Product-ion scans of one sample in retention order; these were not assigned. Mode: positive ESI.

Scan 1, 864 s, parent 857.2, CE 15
133.7 100
857.4 68
613.5 53
600.1 42
857.5 42
809.5 37
857.6 34
412.5 34
785.0 33
829.2 33
129.1 32
726.5 31
722.0 31
714.0 31
700.4 30
798.7 30
857.5 30
854.2 27
857.3 26
84.1 25
771.9 24
369.1 24
851.6 23
851.7 22
591.3 21
650.6 21
612.1 20
581.4 19
786.8 19
805.8 19
218.5 18
781.5 18
796.0 18
447.2 18
409.3 18
564.0 17

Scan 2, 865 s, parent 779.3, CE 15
779.6 100
758.6 68
776.4 63
726.9 59
713.7 59
647.3 45
717.5 43
461.9 41
765.4 41
84.0 39
556.6 37
730.1 35
690.5 34
682.6 33
735.2 33
689.4 31
521.6 30
129.1 29
547.3 28
776.2 28
558.3 27
195.1 26
777.4 26
86.1 25
558.4 25
775.7 25
567.4 24
727.9 24
635.4 23
743.6 23
779.6 23
129.1 22
297.2 22
84.1 22
306.1 22
728.9 21

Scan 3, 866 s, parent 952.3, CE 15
952.6 100
952.7 67
324.7 63
952.4 61
214.3 51
952.2 36
952.3 33
905.6 19
934.5 19
940.5 17
217.6 16
852.1 15
938.7 14
925.4 13
821.3 12
952.5 12
761.8 12
707.1 12
906.0 12
924.1 11
661.4 11
598.0 10
928.3 10
947.2 10
648.2 9
775.2 9
512.8 8
917.7 8
832.8 8
748.0 8
869.8 7
916.4 7
784.0 7
887.0 7
267.5 7
882.6 7

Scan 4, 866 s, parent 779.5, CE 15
682.4 100
764.4 96
679.0 60
766.1 59
762.4 56
129.1 50
774.8 45
775.5 44
86.1 43
599.7 41
670.8 39
716.3 38
779.4 37
683.2 36
635.4 34
726.4 34
290.1 34
752.5 33
640.5 31
738.7 31
234.1 30
646.9 29
679.1 26
736.9 26
770.6 26
777.4 25
591.6 25
761.2 25
358.2 24
527.0 24
772.2 22
597.4 21
709.1 21
98.6 19
112.1 19
367.2 19

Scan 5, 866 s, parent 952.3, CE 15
952.7 100
952.6 93
952.4 60
952.5 57
952.7 35
950.3 33
418.1 32
950.1 30
931.4 27
933.8 26
952.3 23
952.4 23
932.9 22
952.1 21
913.7 17
818.5 16
860.8 16
617.4 15
863.9 15
788.3 15
948.8 15
952.2 12
842.9 12
946.1 12
949.1 12
918.7 12
952.4 12
821.1 12
563.7 12
619.4 11
930.4 11
920.1 11
949.7 11
918.3 11
475.3 10
840.4 10

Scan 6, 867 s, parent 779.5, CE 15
726.5 100
779.8 57
720.7 41
256.1 38
732.0 34
761.9 32
86.1 31
211.1 30
662.6 29
636.1 29
726.9 28
91.0 25
606.5 24
686.6 24
497.3 24
727.0 24
602.4 22
731.7 22
112.7 22
598.9 22
615.4 22
567.9 22
589.4 22
591.3 21
596.4 21
599.7 21
735.5 20
602.7 20
752.1 20
726.9 20
570.3 19
691.9 19
770.2 19
442.8 19
662.0 18
297.1 17

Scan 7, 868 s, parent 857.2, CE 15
857.4 100
857.2 90
175.7 87
817.3 86
251.8 81
817.5 76
857.3 63
857.5 57
451.6 40
857.5 36
852.1 34
683.4 31
451.3 30
556.3 29
857.4 29
793.6 28
846.0 27
851.5 24
250.1 23
640.2 23
788.2 22
857.3 22
849.2 21
187.1 20
799.8 19
536.9 19
682.9 19
812.8 18
829.4 18
717.5 18
797.4 18
857.1 17
85.0 16
640.7 16
711.6 16
169.1 15

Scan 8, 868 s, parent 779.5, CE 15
262.6 100
779.4 28
355.1 28
751.0 27
723.7 26
770.7 22
725.9 19
746.9 19
774.7 18
779.4 18
779.4 18
129.1 15
701.3 15
692.4 14
701.4 14
602.7 14
683.1 14
588.8 13
661.4 13
472.3 13
705.4 13
683.4 13
758.0 12
571.3 12
662.4 12
772.7 12
750.7 11
769.4 11
669.6 11
348.6 11
755.3 11
693.8 10
603.0 10
544.3 10
596.0 10
635.0 10

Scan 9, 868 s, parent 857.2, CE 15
224.2 100
178.4 81
857.4 67
223.9 60
854.9 52
472.9 48
725.9 48
857.5 36
799.6 32
817.9 32
746.0 30
857.3 29
760.0 26
789.2 25
761.8 24
808.8 24
772.2 23
541.3 23
753.6 23
855.3 22
70.1 22
813.5 21
539.3 21
656.4 21
620.7 20
719.4 20
790.1 20
543.9 19
620.0 18
643.9 18
537.3 17
798.6 17
695.7 17
595.6 16
721.9 16
782.6 16

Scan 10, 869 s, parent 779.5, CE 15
462.1 100
739.8 86
682.4 51
779.7 40
732.9 39
761.6 39
727.0 32
732.3 32
678.6 30
635.7 28
767.5 23
703.6 22
772.2 21
709.8 21
733.9 19
772.7 19
764.4 18
695.3 18
596.1 17
635.4 16
735.7 16
669.0 15
759.5 15
773.7 15
757.6 15
726.4 14
452.2 14
700.5 14
142.1 13
683.2 13
151.7 13
311.7 13
267.1 13
717.4 12
394.2 12
746.4 11

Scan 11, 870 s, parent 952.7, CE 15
952.5 100
952.8 74
952.9 56
953.0 48
952.4 38
299.9 37
952.5 31
952.7 31
240.8 28
952.9 25
952.6 22
952.7 21
917.1 18
952.3 17
942.7 16
913.1 16
853.2 16
935.9 16
913.6 15
943.5 14
924.5 13
785.7 12
945.6 12
952.3 11
948.3 10
920.1 10
944.9 10
554.9 10
841.1 10
707.4 10
372.0 10
868.5 10
479.0 10
512.0 9
922.0 9
932.8 9

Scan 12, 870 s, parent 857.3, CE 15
721.9 100
855.2 97
756.4 87
857.4 87
857.5 81
338.0 70
800.2 64
129.0 62
857.6 52
84.1 51
786.5 51
791.5 50
817.7 49
851.2 49
817.3 48
841.8 46
844.8 44
709.9 42
591.3 39
215.1 38
824.8 38
655.0 36
323.2 35
829.6 35
507.3 35
693.0 35
850.6 35
475.3 33
217.1 33
791.0 33
213.2 32
352.2 32
623.1 32
623.5 31
661.5 31
86.1 31

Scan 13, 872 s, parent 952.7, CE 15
880.6 100
851.9 92
811.8 59
553.3 57
952.7 55
953.0 55
952.4 54
441.9 51
952.3 48
852.1 42
482.8 39
431.0 36
952.8 36
297.1 34
556.8 33
656.4 33
938.5 33
832.4 32
595.5 31
791.5 31
946.6 31
904.0 30
86.1 30
888.1 29
892.8 29
895.5 29
897.8 29
810.9 26
260.1 25
687.4 25
906.5 24
665.9 24
936.0 24
379.9 23
797.0 23
852.5 23

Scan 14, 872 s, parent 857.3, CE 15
497.8 100
86.1 91
823.1 59
629.7 57
599.0 50
624.4 42
502.3 41
790.0 41
767.5 39
713.4 39
620.0 38
219.1 37
129.1 34
420.2 33
639.9 33
678.4 32
741.3 31
205.1 28
684.1 28
288.2 27
734.4 26
84.0 26
84.1 26
720.0 26
744.2 26
474.8 25
732.6 25
813.4 25
563.8 25
567.4 25
731.4 25
179.1 24
448.8 24
624.9 23
830.5 23
500.6 22

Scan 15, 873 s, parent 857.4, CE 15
857.3 100
857.4 100
357.2 83
857.5 66
816.6 51
138.7 39
181.1 38
831.0 27
817.3 26
831.3 26
844.0 25
817.5 24
857.7 24
799.0 23
834.6 23
848.2 21
819.0 20
454.2 20
345.2 20
857.6 20
831.1 19
594.4 18
825.4 18
854.4 18
827.8 16
815.8 16
822.4 15
833.3 15
852.8 15
857.8 14
99.8 13
155.1 13
764.1 13
849.5 13
833.9 12
682.9 12

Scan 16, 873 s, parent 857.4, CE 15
857.4 100
857.3 61
817.0 27
658.4 25
747.2 24
771.5 24
786.3 24
799.9 20
757.6 17
816.8 17
750.5 16
854.6 16
815.0 15
599.0 15
630.1 15
701.4 14
800.0 14
817.3 13
790.5 12
681.1 12
854.3 12
857.6 12
673.9 12
129.1 11
316.1 11
699.8 11
409.2 10
323.9 10
583.8 10
600.3 10
832.8 10
627.0 9
733.0 9
96.1 9
531.0 9
548.3 9

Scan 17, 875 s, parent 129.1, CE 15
84.1 100
112.1 38
129.1 21

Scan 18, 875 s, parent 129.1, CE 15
118.6 100
112.1 71
113.1 62

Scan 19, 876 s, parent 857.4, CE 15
857.4 100
857.6 83
312.8 73
857.7 73
817.5 71
405.9 63
855.9 57
769.2 50
857.2 49
857.4 40
857.6 38
857.3 38
414.9 37
857.5 37
817.6 34
857.3 32
855.7 29
857.1 29
815.3 27
705.2 26
759.7 26
857.1 25
857.2 25
849.2 24
705.3 23
670.8 23
823.4 22
854.2 21
844.3 21
669.8 20
575.8 20
808.5 20
857.5 19
857.3 19
817.2 19
832.6 18

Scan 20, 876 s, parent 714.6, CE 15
625.4 100
665.4 91
705.6 91
714.5 86
564.7 66
643.9 63
86.1 54
222.0 52
629.3 48
629.4 48
129.1 46
225.2 45
155.1 42
442.3 42
604.3 42
623.1 42
709.9 40
215.1 38
622.2 38
493.2 37
582.7 37
694.4 37
210.1 36
633.4 36
438.8 35
205.4 34
86.3 33
136.1 33
414.2 32
650.9 32
158.1 31
253.5 30
581.9 30
585.9 29
698.7 29
708.3 29

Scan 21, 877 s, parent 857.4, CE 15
857.6 100
857.8 94
857.3 68
712.1 48
854.4 41
853.2 35
731.0 34
857.7 34
817.5 33
857.1 32
854.2 28
854.5 27
849.5 24
855.7 24
817.6 24
833.5 24
704.9 22
854.4 20
727.0 19
851.5 19
674.8 18
780.5 18
790.0 16
692.2 16
857.5 16
773.4 16
809.8 15
820.0 15
563.7 14
776.5 14
838.1 14
857.7 14
853.8 14
849.0 13
645.4 12
725.9 12

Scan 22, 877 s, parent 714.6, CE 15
188.6 100
541.8 81
707.4 21
685.2 15
624.7 14
526.9 13
668.9 12
120.1 11
377.2 11
169.1 11
345.2 11
602.4 11
653.4 10
177.1 9
160.1 9
693.2 9
268.1 9
627.9 8
700.4 7
656.7 7
378.6 7
487.2 7
387.1 7
324.2 6
362.2 6
177.8 6
240.1 6
185.1 6
214.1 6
192.1 6
241.1 6
335.2 5
662.4 5
110.1 5
197.1 5
303.2 5

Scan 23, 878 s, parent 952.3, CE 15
952.6 100
952.3 50
952.7 32
952.4 26
96.3 18
446.7 16
636.6 15
952.5 15
788.3 11
892.7 10
952.2 10
903.8 9
720.5 9
952.7 8
917.6 8
952.5 8
921.4 8
913.7 8
916.8 8
850.2 7
777.2 7
952.2 7
949.3 7
910.1 6
399.5 6
933.7 6
170.4 6
946.7 6
819.8 6
947.4 6
652.7 6
952.0 5
682.9 5
936.6 5
859.8 5
952.3 5

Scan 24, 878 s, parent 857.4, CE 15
550.5 100
857.7 69
857.6 64
857.3 60
857.4 52
857.5 47
847.3 37
817.3 35
706.9 35
92.0 34
855.5 28
817.6 24
819.7 18
492.6 17
782.4 17
849.4 14
643.4 14
843.2 14
708.7 13
817.5 13
680.5 12
855.5 12
760.8 12
820.8 12
857.2 12
857.5 11
857.3 11
831.5 11
838.9 10
683.6 10
799.8 10
737.2 10
271.2 10
857.1 9
832.3 9
855.5 9

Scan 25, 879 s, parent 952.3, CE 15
952.4 100
952.6 72
952.7 48
952.3 35
615.8 22
187.1 16
938.9 15
894.8 15
913.4 12
835.7 12
870.0 12
762.0 11
946.4 11
874.8 10
952.2 9
952.6 9
947.4 9
896.6 8
879.6 8
56.1 8
643.3 7
885.6 7
458.8 7
688.4 7
952.1 7
947.2 7
934.0 7
936.8 7
401.2 7
453.8 7
836.3 7
129.1 7
659.5 7
853.8 7
621.7 7
931.3 7

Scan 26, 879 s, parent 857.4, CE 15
857.4 100
857.4 66
716.9 59
857.6 43
775.2 42
619.0 41
305.9 40
857.4 37
761.4 36
603.7 35
822.7 35
737.1 32
826.4 32
707.4 31
72.1 30
355.2 28
740.4 26
672.4 25
852.5 24
682.9 24
717.9 23
397.1 23
722.5 23
120.1 22
199.1 22
831.1 22
764.4 21
857.3 21
759.0 20
492.4 20
524.0 19
86.1 19
716.1 19
203.5 19
243.1 19
678.9 19

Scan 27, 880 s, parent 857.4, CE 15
857.5 100
813.1 47
446.9 46
857.4 45
857.3 38
199.1 31
857.6 29
171.3 28
829.7 27
857.7 27
819.8 21
805.1 19
851.5 18
748.9 17
695.4 15
662.4 15
819.1 14
855.7 14
116.2 14
817.2 13
857.6 12
801.9 12
761.4 12
757.4 12
661.9 11
708.3 11
769.7 11
845.5 11
477.7 11
520.2 10
723.1 10
394.9 10
725.9 10
84.0 10
620.6 10
569.0 10

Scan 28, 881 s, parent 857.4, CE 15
261.1 100
857.2 73
797.3 66
770.3 45
817.5 45
815.3 44
855.8 40
817.2 38
788.7 37
857.6 35
748.2 34
843.9 34
828.7 32
833.6 32
850.2 30
832.8 29
857.8 28
857.3 27
852.5 27
840.9 26
857.4 26
785.4 25
798.6 25
857.5 24
355.9 23
710.4 22
824.0 22
404.2 21
842.8 21
817.7 21
690.7 21
843.5 21
766.0 20
682.9 20
743.8 20
187.1 19

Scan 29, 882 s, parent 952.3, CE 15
334.2 100
952.7 65
952.4 54
952.6 44
952.7 39
952.5 35
949.7 32
822.9 32
942.2 31
917.9 31
851.9 26
952.2 25
925.3 24
952.3 22
286.2 21
943.8 21
799.3 20
933.8 20
914.1 20
789.0 20
950.1 20
952.3 20
853.1 19
856.1 19
693.8 19
909.5 19
826.2 18
952.0 18
952.1 18
929.9 17
881.0 17
714.1 17
907.3 16
833.7 15
935.5 15
913.7 15

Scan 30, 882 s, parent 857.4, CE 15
857.8 100
857.6 99
857.5 86
857.7 69
857.4 50
815.5 48
857.3 46
817.0 42
850.8 39
855.8 38
847.4 37
817.7 35
597.0 26
691.8 23
842.6 23
721.8 21
596.1 19
86.1 18
846.9 18
814.1 16
725.9 14
818.0 13
662.4 13
849.5 13
649.1 13
740.4 13
553.3 12
428.2 12
641.3 12
691.3 12
104.0 12
573.9 12
581.0 12
174.1 12
854.5 11
387.1 11

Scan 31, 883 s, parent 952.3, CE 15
952.4 100
952.7 76
952.6 61
952.2 37
952.6 31
836.5 26
913.5 20
952.2 16
812.1 14
952.3 13
913.7 12
640.4 12
937.3 11
949.1 10
444.3 10
947.5 10
946.9 10
684.2 9
762.3 9
849.1 9
647.7 9
894.5 8
940.7 8
913.9 8
922.8 8
844.7 8
786.8 8
803.1 7
934.1 7
708.9 7
722.9 7
937.0 7
890.7 7
944.8 7
950.3 7
896.9 7

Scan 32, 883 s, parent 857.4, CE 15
857.5 100
857.4 46
726.4 33
857.4 30
857.2 29
834.9 28
661.4 24
736.9 23
736.7 22
786.1 22
809.8 21
845.9 20
399.2 20
342.6 18
718.0 18
643.4 17
185.2 16
383.2 16
344.2 16
187.1 15
821.1 15
656.6 15
741.4 15
738.6 15
656.1 14
129.1 14
130.9 14
761.9 14
790.5 14
738.1 14
769.4 14
806.4 14
817.1 13
478.6 12
667.4 12
241.3 12

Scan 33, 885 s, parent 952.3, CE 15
952.7 100
952.5 75
952.4 69
952.6 50
427.3 47
950.4 44
893.6 26
945.8 21
761.8 20
952.3 20
946.5 19
814.8 18
906.5 17
887.7 17
876.5 16
940.9 16
947.9 15
936.8 14
449.7 13
711.4 13
705.2 13
864.0 13
948.7 13
934.4 12
611.6 12
781.5 12
934.3 12
952.0 12
800.9 12
856.3 11
744.5 11
933.9 11
807.4 10
934.3 10
952.2 10
857.6 10

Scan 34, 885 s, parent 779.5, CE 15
726.8 100
657.8 45
129.1 37
378.0 33
412.2 30
682.6 26
779.7 24
378.6 23
752.7 23
682.7 19
86.1 17
653.9 17
682.4 17
591.4 16
683.4 15
753.5 15
370.2 14
320.1 14
506.2 14
84.1 13
601.3 13
662.4 13
738.9 13
397.2 13
529.4 13
743.4 13
224.1 13
379.1 13
154.1 12
284.2 12
155.1 12
219.1 11
759.4 11
125.1 11
442.3 11
722.8 11

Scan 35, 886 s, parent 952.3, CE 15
952.7 100
952.6 69
952.3 50
952.4 42
937.7 23
950.6 22
849.6 22
952.5 21
952.2 20
914.5 19
913.5 18
932.1 18
895.3 18
86.1 17
949.7 17
950.4 16
948.0 16
925.5 16
842.6 15
315.2 15
940.0 15
952.3 15
910.2 15
743.2 14
862.0 14
891.4 14
887.5 14
839.5 14
944.1 14
950.8 14
720.0 14
932.6 14
905.3 13
828.9 13
952.2 13
355.7 13

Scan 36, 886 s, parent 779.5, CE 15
765.3 100
131.4 67
724.6 55
402.2 54
682.6 47
656.5 43
533.7 42
554.0 41
502.8 40
761.8 39
774.3 36
183.1 31
706.9 31
774.7 31
776.9 31
655.8 31
87.0 30
720.2 29
140.1 27
235.0 27
770.8 27
169.1 27
343.1 27
556.8 27
620.3 27
323.2 25
678.7 25
755.8 24
129.1 23
153.1 23
293.4 23
410.2 23
726.5 23
86.1 23
537.0 23
574.2 23

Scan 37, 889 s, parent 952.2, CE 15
952.4 100
952.6 99
952.3 43
913.7 42
932.0 35
952.2 30
952.3 28
939.6 28
718.5 28
561.8 24
937.1 24
835.9 24
879.6 23
915.3 22
939.7 22
697.2 21
913.5 21
927.6 20
814.3 19
709.4 19
907.2 18
884.3 18
889.2 18
592.0 17
919.5 17
883.2 16
866.3 15
670.0 15
782.0 15
877.8 15
762.0 15
913.5 14
929.0 14
853.2 13
909.9 13
926.3 13

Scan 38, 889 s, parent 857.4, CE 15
818.1 100
719.9 53
682.4 52
857.4 51
540.4 46
857.7 43
722.9 42
797.1 39
845.6 39
661.4 37
561.2 34
711.1 33
781.5 33
844.1 33
594.5 32
834.0 30
832.3 29
817.5 27
820.5 26
853.8 26
761.6 26
852.3 25
616.0 25
857.6 23
804.7 22
626.4 21
745.6 21
857.3 20
76.6 20
647.4 19
726.5 19
683.6 18
817.8 18
725.9 18
844.7 18
832.0 17

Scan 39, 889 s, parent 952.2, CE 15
952.6 100
952.3 44
941.4 34
812.1 33
952.4 28
718.1 25
946.6 22
874.5 21
947.7 20
933.4 19
913.5 17
952.3 17
952.2 16
906.7 15
418.5 15
937.1 15
149.1 15
952.4 14
952.4 13
913.7 13
854.0 13
906.0 13
661.9 13
248.4 13
948.7 12
938.7 12
947.9 12
948.5 12
934.0 11
888.3 11
921.5 10
802.9 10
814.6 10
892.0 10
931.7 10
725.9 10

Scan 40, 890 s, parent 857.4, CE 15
857.7 100
842.6 71
817.5 57
857.5 55
844.6 55
857.5 49
857.3 46
675.1 35
857.2 34
791.4 29
260.1 27
857.1 25
120.1 23
848.2 23
414.3 21
832.4 20
855.7 20
104.0 19
193.3 19
667.0 19
682.9 19
527.0 19
712.9 19
701.4 18
791.3 18
686.4 17
502.3 17
386.0 17
619.9 17
173.1 16
854.0 16
145.4 16
214.7 15
811.8 15
129.1 14
163.3 14

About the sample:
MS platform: Waters SYNAPT G2-S
